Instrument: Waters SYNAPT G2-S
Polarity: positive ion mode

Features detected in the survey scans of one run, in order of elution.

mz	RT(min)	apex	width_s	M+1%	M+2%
153.0658	8.79	4.2e3	25	-	-
359.2632	8.79	3.9e3	14	-	-
243.0957	8.79	3.8e3	47	-	-
837.3762	8.79	3.6e3	30	-	-
311.1300	8.79	3.6e3	26	-	-
229.1183	8.79	3.0e3	51	-	-
544.3364	8.79	2.8e3	30	-	-
158.0815	8.79	2.4e3	44	-	-
412.2465	8.79	1.8e3	42	-	-
478.7823	8.79	1.6e3	33	-	-
241.1190	8.79	1.6e3	38	-	-
534.2935	8.87	8.4e3	21	-	-
430.3008	8.87	7.5e3	12	-	-
643.2464	8.87	7.2e3	16	-	-
332.1101	8.87	6.7e3	33	-	-
241.0801	8.87	5.6e3	26	-	-
140.0687	8.87	4.6e3	26	-	-
219.0974	8.87	4.3e3	30	-	-
259.0892	8.87	3.8e3	17	-	-
539.2214	8.87	3.8e3	16	-	-
246.0963	8.87	3.8e3	26	-	-
340.2221	8.87	3.4e3	16	-	-
233.1129	8.87	3.4e3	30	-	-
453.2057	8.87	3.3e3	26	-	-
179.0802	8.87	2.9e3	33	-	-
701.4037	8.87	2.9e3	16	-	-
328.2220	8.87	2.7e3	16	-	-
438.1747	8.87	2.6e3	17	-	-
209.0921	8.93	9.0e3	35	-	-
578.2262	8.93	8.6e3	16	-	-
130.0501	8.93	7.1e3	30	-	-
308.2173	8.93	6.3e3	47	-	-
240.2319	8.93	6.1e3	60	-	-
228.1162	8.93	5.9e3	30	-	-
567.3845	8.93	5.5e3	16	-	-
234.1331	8.93	5.2e3	12	-	-
430.1540	8.93	5.0e3	21	-	-
382.1773	8.93	4.2e3	35	-	-
306.1178	8.93	3.5e3	16	-	-
506.2742	8.93	3.2e3	25	-	-
310.1768	8.93	3.2e3	55	-	-
272.1059	8.93	2.8e3	43	-	-
268.2630	8.93	2.6e3	63	-	-
126.0553	8.93	2.5e3	30	-	-
224.1281	8.93	2.1e3	60	-	-
326.1239	9.00	8.7e3	21	-	-
221.0853	9.00	5.3e3	12	-	-
217.1183	9.00	3.7e3	42	-	-
230.2481	9.00	2.4e3	55	-	-
244.0747	9.08	9.1e3	26	24	-
228.0800	9.08	8.7e3	26	-	-
165.0094	9.08	7.9e3	17	-	-
171.0224	9.08	7.6e3	14	-	-
408.0548	9.08	7.0e3	17	-	-
282.0668	9.08	6.7e3	17	-	-
209.0382	9.08	6.7e3	22	-	-
370.0994	9.08	4.5e3	25	-	-
178.0411	9.08	3.2e3	17	-	-
451.1323	9.08	3.0e3	17	-	-
113.1078	9.08	3.0e3	22	-	-
411.1621	9.08	2.1e3	51	-	-
420.0754	9.08	1.9e3	17	-	-
226.0591	9.08	1.9e3	26	-	-
236.0791	9.14	8.2e3	26	-	-
376.0866	9.14	5.9e3	17	-	-
201.1181	9.14	4.7e3	26	-	-
193.0645	9.14	4.3e3	17	-	-
255.0911	9.14	4.2e3	21	-	-
290.0330	9.14	3.4e3	17	-	-
376.9767	9.14	3.0e3	17	-	-
227.1145	9.14	1.7e3	33	-	-
731.3955	9.22	6.0e3	26	94	-
239.1135	9.22	4.1e3	56	-	-
284.3305	9.22	3.1e3	118	-	-
225.1230	9.22	2.7e3	21	-	-
208.1694	9.29	6.0e3	42	-	-
213.1232	9.29	4.0e3	21	-	-
158.1175	9.29	2.3e3	25	-	-
194.1536	9.29	2.2e3	30	-	-
169.1336	9.29	2.2e3	25	-	-
458.4708	9.29	2.1e3	43	-	-
226.1799	9.29	1.9e3	30	-	-
123.0555	9.29	1.5e3	17	-	-
209.1538	9.29	1.5e3	21	-	-
240.2681	9.29	1.4e3	43	-	-
187.1437	9.29	1.3e3	26	-	-
348.3251	9.29	1.3e3	33	-	-
271.1264	9.37	8.9e3	17	-	-
159.1130	9.37	7.1e3	16	-	-
369.2486	9.37	6.8e3	68	28	-
166.0864	9.37	3.7e3	26	-	-
227.1325	9.37	3.6e3	42	-	-
115.0392	9.37	3.5e3	35	-	-
492.2574	9.37	3.4e3	21	44	-
355.0696	9.37	2.1e3	21	-	-
280.0962	9.37	1.4e3	25	-	-
334.3371	9.37	1.4e3	38	-	-
536.1629	9.37	1.2e3	43	-	-
486.5019	9.37	1.1e3	30	-	-
453.1552	9.43	7.8e3	21	-	-
849.4320	9.43	1.8e3	30	-	-
663.4517	9.43	1.7e3	30	-	-
348.0880	9.49	5.6e3	17	-	-
241.0948	9.49	5.6e3	17	-	-
534.2934	9.49	3.6e3	30	-	-
365.1559	9.49	2.3e3	25	-	-
321.1305	9.49	1.8e3	30	-	-
409.1817	9.49	1.6e3	25	-	-
310.9321	9.57	7.2e3	14	-	-
306.0068	9.57	7.2e3	30	-	-
548.1485	9.57	6.3e3	17	-	-
526.9548	9.57	6.0e3	16	-	-
779.1470	9.57	3.9e3	21	73	67
246.9331	9.64	3.3e3	21	-	-
381.2506	9.64	3.3e3	38	-	-
395.2034	9.64	2.0e3	17	-	-
701.4041	9.64	1.7e3	17	-	-
222.8230	9.72	3.6e3	30	-	-
407.2046	9.72	3.5e3	42	-	-
224.8209	9.72	1.7e3	26	-	-
351.0681	9.78	4.3e3	17	-	-
249.0035	9.78	2.2e3	21	-	-
637.7420	9.86	6.1e3	12	-	-
461.8941	9.86	4.9e3	12	-	-
653.7740	9.86	4.4e3	17	-	-
178.9508	9.93	8.4e3	21	-	-
102.0918	9.93	5.7e3	37	-	-
735.7187	9.93	5.6e3	17	57	91
834.6937	9.93	5.4e3	17	-	-
775.6490	9.93	4.3e3	17	-	-
791.6832	9.93	4.0e3	17	-	-
785.7001	9.93	3.6e3	17	-	-
566.7058	9.99	9.1e3	16	-	-
764.6573	9.99	8.9e3	21	-	-
722.7236	9.99	8.6e3	25	-	-
748.6269	9.99	8.4e3	30	-	-
414.7620	9.99	8.2e3	16	-	-
512.7387	9.99	8.2e3	16	-	-
670.7551	9.99	8.1e3	12	-	-
192.9067	9.99	7.9e3	17	-	-
846.6021	9.99	7.8e3	25	-	-
276.9275	9.99	7.4e3	25	-	-
468.7295	9.99	6.6e3	35	-	-
292.8810	9.99	6.4e3	21	-	-
568.7047	9.99	5.7e3	16	-	-
572.7783	9.99	4.7e3	21	-	-
390.8578	9.99	3.8e3	12	-	-
777.6470	9.99	3.5e3	21	-	-
746.6270	10.07	9.1e3	33	-	-
370.7530	10.07	8.0e3	35	-	-
452.6986	10.07	7.7e3	42	-	-
316.7849	10.07	7.2e3	35	-	-
550.6748	10.07	5.1e3	26	-	-
552.6743	10.07	4.4e3	30	-	-
650.6505	10.07	4.2e3	35	-	-
666.6824	10.07	4.1e3	25	-	-
246.0038	10.07	3.9e3	17	-	-
372.7514	10.07	3.5e3	35	-	-
470.7280	10.07	3.4e3	35	-	-
606.6410	10.07	3.1e3	35	-	-
706.6186	10.07	1.7e3	30	-	-
782.1472	10.13	1.6e3	38	-	-
288.2277	10.22	7.6e3	14	-	-
639.1995	10.22	4.6e3	14	-	-
307.0430	10.22	3.0e3	47	-	-
344.9982	10.22	2.9e3	56	-	-
365.1569	10.22	2.3e3	51	-	-
409.1830	10.22	2.1e3	51	-	-
705.1298	10.22	2.0e3	68	-	-
754.7838	10.28	3.3e3	21	87	-
381.2499	10.28	3.1e3	51	-	-
283.0621	10.28	1.9e3	38	-	-
361.2050	10.28	1.7e3	25	-	-
124.0874	10.36	6.7e3	33	-	-
170.0927	10.36	5.2e3	38	-	-
164.9884	10.36	2.3e3	59	-	-
527.2432	10.36	2.3e3	47	-	-
229.1181	10.42	7.8e3	16	-	-
178.1077	10.42	6.8e3	21	-	-
241.1544	10.42	4.8e3	35	-	-
118.0866	10.42	3.7e3	54	-	-
357.2488	10.42	3.1e3	33	-	-
184.0907	10.42	2.8e3	46	-	-
736.3066	10.42	2.6e3	16	-	-
192.1233	10.42	2.5e3	16	-	-
298.1865	10.42	2.4e3	59	-	-
697.2691	10.48	5.2e3	16	-	-
283.1216	10.48	4.5e3	21	-	-
701.4062	10.48	2.2e3	63	-	-
534.2940	10.48	1.5e3	21	-	-
385.0407	10.57	5.9e3	14	-	-
264.9981	10.57	3.1e3	16	-	-
187.1083	10.57	1.7e3	26	-	-
560.2163	10.63	9.1e3	17	-	-
225.0869	10.63	8.9e3	21	-	-
147.0765	10.63	7.3e3	30	-	-
583.1714	10.63	3.9e3	17	-	-
825.0348	10.63	3.4e3	25	-	-
413.0883	10.63	2.8e3	21	-	-
369.0610	10.63	2.2e3	21	-	-
